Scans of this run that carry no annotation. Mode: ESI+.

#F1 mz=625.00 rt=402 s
mz,intensity
149.024,63
189.055,15
207.066,100
208.069,12
229.048,24
265.108,51
272.238,30
355.081,13
407.112,13
413.124,45
447.293,55
448.297,13
569.128,20
613.154,14

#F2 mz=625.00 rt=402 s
mz,intensity
149.024,63
189.056,16
207.066,100
229.048,25
265.108,53
272.238,23
355.082,15
407.112,13
413.124,45
447.294,65
448.297,15
462.213,13
502.206,13
569.128,29

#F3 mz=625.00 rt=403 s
mz,intensity
149.024,62
189.056,16
207.066,100
229.048,25
265.108,53
272.238,18
355.081,15
407.112,12
413.124,42
447.293,76
448.297,17
462.213,16
502.205,18
569.127,33

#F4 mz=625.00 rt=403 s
mz,intensity
149.024,63
189.056,16
207.066,100
229.048,25
242.191,15
265.108,59
272.238,17
355.082,14
413.124,38
447.294,98
448.297,21
462.213,19
502.206,27
569.128,32

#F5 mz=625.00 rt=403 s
mz,intensity
149.024,52
189.056,13
207.066,81
229.048,23
242.191,12
247.099,10
265.108,48
272.238,12
413.124,25
447.293,100
448.297,22
462.212,14
502.205,25
569.128,19

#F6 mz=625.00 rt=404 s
mz,intensity
149.024,45
189.055,10
207.066,66
229.048,21
242.191,10
247.099,8
265.108,41
272.238,11
413.124,18
447.293,100
448.297,21
462.212,9
502.206,24
569.128,11

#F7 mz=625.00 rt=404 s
mz,intensity
146.061,14
149.024,38
150.092,10
189.056,8
207.066,57
229.048,20
265.108,35
272.238,11
413.124,15
447.293,100
448.297,23
453.116,9
502.206,22
543.318,15

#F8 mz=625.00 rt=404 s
mz,intensity
129.066,12
146.061,26
149.024,36
207.066,54
229.048,21
265.108,33
272.238,11
292.130,16
413.124,15
447.293,100
448.297,22
502.206,19
543.318,35
544.321,11

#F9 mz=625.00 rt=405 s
mz,intensity
129.066,14
146.061,34
149.024,34
207.066,54
229.048,21
252.196,11
265.108,32
292.130,21
413.123,17
447.293,100
448.297,21
502.205,19
543.318,49
544.321,15

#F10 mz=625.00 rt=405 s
mz,intensity
129.067,13
146.061,28
149.024,33
207.066,53
229.048,20
265.108,30
287.174,17
292.130,19
413.124,18
447.294,100
448.297,22
502.206,16
543.318,43
544.322,13

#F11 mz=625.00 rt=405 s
mz,intensity
146.061,21
149.024,35
207.066,55
229.048,20
265.108,32
272.238,13
287.174,27
292.130,13
413.124,19
447.294,100
448.297,22
502.205,16
543.319,30
569.128,14

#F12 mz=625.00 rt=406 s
mz,intensity
149.024,44
207.066,65
229.048,21
242.191,13
265.108,45
272.238,16
287.174,33
353.230,14
413.124,19
447.294,100
448.297,22
502.206,21
511.159,22
543.318,17

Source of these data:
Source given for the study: cover crops
Material: root exudate
Method: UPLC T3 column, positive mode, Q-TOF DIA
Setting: hydroponic
Project: CoverCrop RootExudates LCMS/MS DIA
